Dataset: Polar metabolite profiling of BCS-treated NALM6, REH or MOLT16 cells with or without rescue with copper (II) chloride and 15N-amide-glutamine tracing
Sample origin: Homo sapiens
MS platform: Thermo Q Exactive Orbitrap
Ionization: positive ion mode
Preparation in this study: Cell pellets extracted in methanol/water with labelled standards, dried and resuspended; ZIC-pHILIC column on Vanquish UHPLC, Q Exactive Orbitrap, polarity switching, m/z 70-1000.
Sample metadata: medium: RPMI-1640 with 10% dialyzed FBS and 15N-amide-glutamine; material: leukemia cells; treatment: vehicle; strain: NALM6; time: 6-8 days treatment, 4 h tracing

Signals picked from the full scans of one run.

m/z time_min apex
907.274 19.01 3.5e5
845.770 19.01 3.3e5
311.218 19.01 2.7e5
72.757 19.01 2.2e5
98.309 19.01 2.2e5
72.081 19.01 2.1e5
420.317 19.01 1.6e5
855.759 19.04 6.8e5
128.969 19.04 6.3e5
848.712 19.04 6.3e5
613.335 19.04 6.1e5
594.803 19.04 5.9e5
128.937 19.04 5.7e5
815.744 19.04 4.4e5
708.307 19.04 4.3e5
168.953 19.04 4.2e5
582.338 19.04 4.2e5
972.716 19.04 4.0e5
981.734 19.04 4.0e5
169.980 19.04 3.6e5
976.661 19.04 3.3e5
802.813 19.04 3.2e5
789.814 19.04 3.2e5
77.642 19.04 3.1e5
885.290 19.04 2.7e5
750.296 19.04 2.6e5
542.321 19.04 2.6e5
226.904 19.04 2.5e5
500.329 19.04 2.4e5
75.199 19.04 2.4e5
91.420 19.04 2.2e5
248.930 19.04 2.1e5
85.219 19.04 2.0e5
76.202 19.04 1.1e5
813.771 19.06 6.8e5
659.775 19.06 5.8e5
593.805 19.06 5.1e5
888.734 19.06 4.5e5
104.008 19.06 4.4e5
700.792 19.06 3.6e5
666.320 19.06 3.3e5
994.698 19.06 3.0e5
100.752 19.06 2.3e5
217.104 19.06 2.3e5
84.531 19.06 1.8e5
86.974 19.06 1.7e5
107.641 19.06 1.7e5
771.777 19.08 6.7e5
393.862 19.08 6.4e5
870.696 19.08 5.0e5
705.833 19.08 4.8e5
739.309 19.08 4.6e5
762.758 19.08 4.5e5
697.316 19.08 4.4e5
980.263 19.08 4.3e5
466.886 19.08 4.0e5
75.200 19.08 4.0e5
82.026 19.08 3.9e5
793.761 19.08 3.5e5
624.327 19.08 3.4e5
520.339 19.08 3.4e5
773.749 19.08 3.3e5
635.318 19.08 3.0e5
79.647 19.08 2.9e5
866.717 19.08 2.9e5
731.753 19.08 2.7e5
179.064 19.08 2.5e5
803.281 19.08 2.4e5
70.315 19.08 1.9e5
477.846 19.11 6.7e5
865.279 19.11 6.7e5
572.803 19.11 6.5e5
970.742 19.11 6.3e5
413.265 19.11 6.3e5
442.899 19.11 6.2e5
465.885 19.11 6.1e5
740.780 19.11 5.1e5
783.772 19.11 4.8e5
644.337 19.11 4.5e5
824.762 19.11 4.5e5
72.758 19.11 4.3e5
835.754 19.11 4.0e5
106.972 19.11 3.9e5
70.315 19.11 3.7e5
675.333 19.11 3.6e5
70.754 19.11 3.4e5
382.903 19.11 3.1e5
896.282 19.11 3.0e5
540.350 19.11 3.0e5
82.089 19.11 2.5e5
356.912 19.11 2.5e5
422.884 19.11 2.4e5
899.722 19.11 1.9e5
70.753 19.11 1.6e5
686.325 19.13 6.2e5
84.964 19.13 6.1e5
297.920 19.13 4.9e5
949.261 19.13 4.8e5
792.288 19.13 4.5e5
938.276 19.13 4.5e5
168.939 19.13 4.2e5
292.875 19.13 4.1e5
918.263 19.13 3.8e5
105.042 19.13 3.3e5
740.812 19.13 3.0e5
317.914 19.13 3.0e5
604.321 19.13 3.0e5
298.921 19.13 2.9e5
73.196 19.13 2.8e5
91.421 19.13 2.5e5
79.646 19.13 2.0e5
583.809 19.16 6.6e5
709.779 19.16 5.9e5
340.897 19.16 5.4e5
655.328 19.16 4.8e5
876.271 19.16 4.1e5
602.348 19.16 3.6e5
621.852 19.16 3.5e5
759.315 19.16 3.4e5
717.326 19.16 3.1e5
854.788 19.16 3.0e5
633.345 19.16 2.9e5
77.643 19.16 2.8e5
747.826 19.16 2.7e5
834.284 19.16 2.6e5
728.318 19.18 4.8e5
929.757 19.18 4.5e5
316.919 19.18 3.7e5
89.107 19.18 3.2e5
805.756 19.18 2.9e5
266.171 19.18 2.8e5
398.883 19.20 6.9e5
637.792 19.20 5.6e5
781.298 19.20 5.0e5
751.767 19.20 4.6e5
526.832 19.20 4.4e5
398.839 19.20 3.0e5
193.131 19.20 2.9e5
550.870 19.20 2.9e5
381.902 19.20 2.7e5
719.300 19.20 2.5e5
170.950 19.23 5.3e5
663.845 19.23 4.4e5
113.107 19.23 3.3e5
689.769 19.23 2.8e5
688.296 19.23 2.5e5
286.927 19.23 2.4e5
139.123 19.23 1.8e5
128.965 19.25 4.2e5
186.944 19.25 2.9e5
638.794 19.28 2.9e5
213.160 19.28 1.7e5
150.027 19.30 1.5e5
101.071 19.30 1.2e5
393.289 19.32 1.1e5
174.128 19.35 2.9e5
378.877 19.35 2.8e5
292.907 19.35 2.7e5
163.133 19.35 2.5e5
961.723 19.35 2.4e5
141.139 19.35 1.7e5
296.130 19.35 1.3e5
123.055 19.35 1.3e5
180.964 19.37 5.0e5
288.195 19.37 1.6e5
128.966 19.40 1.9e5
199.144 19.40 1.4e5
202.922 19.40 1.3e5
128.972 19.40 1.2e5
148.061 19.42 1.6e5
261.130 19.42 1.4e5
312.906 19.42 1.2e5
420.331 19.42 1.1e5
140.972 19.45 4.3e5
414.004 19.45 2.1e5
484.895 19.45 1.9e5
88.022 19.45 1.4e5
206.943 19.45 1.3e5
147.169 19.45 1.1e5
972.716 19.45 1.1e5
929.757 19.45 9.8e4
184.181 19.45 6.9e4
119.086 19.47 6.1e5
171.113 19.47 2.7e5
113.071 19.47 8.1e4
279.092 19.47 7.7e4
102.091 19.47 7.6e4
130.086 19.47 6.4e4
170.096 19.50 2.1e5
83.060 19.50 1.7e5
269.098 19.50 9.4e4
434.333 19.50 5.4e4
163.112 19.52 2.1e5
228.195 19.52 1.8e5
228.232 19.52 1.0e5
112.112 19.52 8.8e4
189.196 19.52 8.0e4
198.149 19.52 7.3e4
444.850 19.52 6.5e4
280.161 19.52 6.4e4
218.949 19.52 5.9e4
306.262 19.54 2.7e5
144.982 19.54 1.2e5
162.953 19.54 9.6e4
613.777 19.54 9.1e4
90.091 19.54 7.2e4
202.180 19.54 6.6e4
130.050 19.57 1.3e5
914.760 19.57 1.1e5
830.777 19.57 1.0e5
290.239 19.57 1.0e5
788.784 19.57 8.8e4
777.791 19.57 7.3e4
153.091 19.57 7.0e4
704.802 19.57 7.0e4
142.123 19.57 6.9e4
309.226 19.57 6.8e4
589.823 19.57 6.5e4
600.815 19.57 6.2e4
662.814 19.57 6.0e4
244.190 19.59 2.7e5
652.765 19.59 1.6e5
816.781 19.59 1.5e5
754.778 19.59 1.4e5
736.746 19.59 9.8e4
798.744 19.59 9.7e4
735.804 19.59 9.2e4
144.920 19.59 9.2e4
313.142 19.59 8.5e4
162.076 19.59 7.8e4
726.786 19.59 7.4e4
780.707 19.59 7.2e4
984.745 19.59 7.0e4
651.823 19.59 5.4e4
334.873 19.62 4.8e5
502.813 19.62 4.7e5
568.782 19.62 4.0e5
502.839 19.62 2.3e5
670.801 19.62 2.3e5
524.820 19.62 2.3e5
608.777 19.62 2.2e5
630.781 19.62 2.0e5
674.743 19.62 2.0e5
480.856 19.62 2.0e5
586.819 19.62 1.9e5
692.780 19.62 1.8e5
732.800 19.62 1.8e5
608.802 19.62 1.8e5
546.804 19.62 1.7e5
714.763 19.62 1.5e5
922.747 19.62 1.4e5
838.760 19.62 1.2e5
330.875 19.62 1.2e5
190.050 19.62 9.3e4
820.728 19.62 9.0e4
436.840 19.62 8.9e4
398.844 19.62 8.6e4
227.183 19.62 8.3e4
776.760 19.62 7.5e4
842.704 19.62 6.3e4
860.742 19.62 5.9e4
418.855 19.64 3.3e5
440.837 19.64 3.0e5
268.901 19.64 2.1e5
648.818 19.64 1.8e5
228.909 19.64 1.7e5
542.858 19.64 1.5e5
564.837 19.64 1.4e5
690.717 19.64 9.8e4
124.087 19.64 6.5e4
213.099 19.64 5.9e4
916.738 19.64 5.8e4
141.066 19.64 5.8e4
118.065 19.64 5.7e4
136.076 19.64 5.3e4
478.793 19.67 5.8e5
518.786 19.67 2.9e5
224.912 19.67 2.8e5
312.891 19.67 2.5e5
584.757 19.67 2.5e5
158.154 19.67 2.1e5
686.771 19.67 1.5e5
624.773 19.67 1.5e5
562.775 19.67 1.4e5
708.755 19.67 1.3e5
664.793 19.67 1.2e5
646.756 19.67 1.2e5
748.769 19.67 1.2e5
624.746 19.67 1.1e5
540.795 19.67 1.1e5
602.794 19.67 1.1e5
730.738 19.67 1.0e5
239.139 19.67 1.0e5
770.753 19.67 9.9e4
854.735 19.67 9.6e4
668.739 19.67 9.2e4
752.716 19.67 8.1e4
480.791 19.67 7.5e4
151.097 19.67 6.9e4
706.698 19.67 6.8e4
938.723 19.67 6.7e4
350.846 19.69 3.5e5
456.812 19.69 2.1e5
434.828 19.69 2.1e5
600.732 19.69 1.9e5
496.830 19.69 1.7e5
172.133 19.69 1.6e5
518.812 19.69 1.4e5
374.826 19.69 1.4e5
558.829 19.69 1.3e5
702.746 19.69 1.2e5
580.811 19.69 1.1e5
662.730 19.69 9.7e4
724.728 19.69 9.3e4
640.748 19.69 9.0e4
746.714 19.69 8.5e4
414.819 19.69 7.7e4
640.721 19.69 7.0e4
198.185 19.69 7.0e4
119.090 19.69 6.7e4
352.844 19.69 6.3e4
786.727 19.69 6.3e4
84.044 19.69 5.5e4
494.767 19.72 4.3e5
144.922 19.72 2.0e5
472.785 19.72 1.8e5
534.761 19.72 1.7e5
328.864 19.72 1.6e5
616.702 19.72 1.5e5
186.918 19.72 1.5e5
144.923 19.72 1.4e5
596.786 19.72 1.3e5
196.938 19.72 1.1e5
556.765 19.72 1.1e5
578.749 19.72 1.1e5
680.762 19.72 1.0e5
618.764 19.72 1.0e5
412.846 19.72 1.0e5
496.766 19.72 9.1e4
656.722 19.72 8.7e4
684.710 19.72 8.6e4
700.684 19.72 7.5e4
86.060 19.72 6.4e4
762.683 19.72 6.4e4
131.086 19.74 5.7e5
428.795 19.74 5.4e5
143.040 19.74 2.4e5
450.803 19.74 2.1e5
512.804 19.74 2.0e5
390.800 19.74 1.7e5
574.803 19.74 1.6e5
399.249 19.74 1.5e5
550.736 19.74 1.4e5
160.893 19.74 1.4e5
718.721 19.74 1.2e5
534.786 19.74 1.2e5
430.793 19.74 1.2e5
512.739 19.74 1.2e5
572.740 19.74 1.1e5
678.702 19.74 9.0e4
780.719 19.74 8.1e4
818.677 19.74 7.7e4
284.875 19.74 7.6e4
880.676 19.74 6.0e4
802.702 19.74 5.8e4
366.820 19.77 3.9e5
510.741 19.77 3.7e5
202.892 19.77 3.1e5
550.761 19.77 1.4e5
634.739 19.77 1.4e5
428.820 19.77 1.3e5
528.714 19.77 1.2e5
632.677 19.77 1.2e5
696.737 19.77 1.1e5
240.886 19.77 9.4e4
594.724 19.77 9.3e4
368.818 19.77 9.3e4
566.706 19.77 9.3e4
610.694 19.77 8.3e4
694.676 19.77 7.8e4
772.647 19.77 7.3e4
490.758 19.77 6.3e4
756.672 19.77 5.9e4
452.801 19.77 5.8e4
444.769 19.79 3.9e5
324.828 19.79 3.3e5
488.760 19.79 1.9e5
504.735 19.79 1.7e5
244.883 19.79 1.6e5
612.756 19.79 1.4e5
734.695 19.79 1.4e5
446.767 19.79 1.2e5
588.715 19.79 9.6e4
834.651 19.79 8.5e4
672.696 19.79 8.3e4
796.689 19.79 7.6e4
710.650 19.79 7.2e4
794.631 19.79 5.6e4
404.776 19.82 6.6e5
526.716 19.82 3.0e5
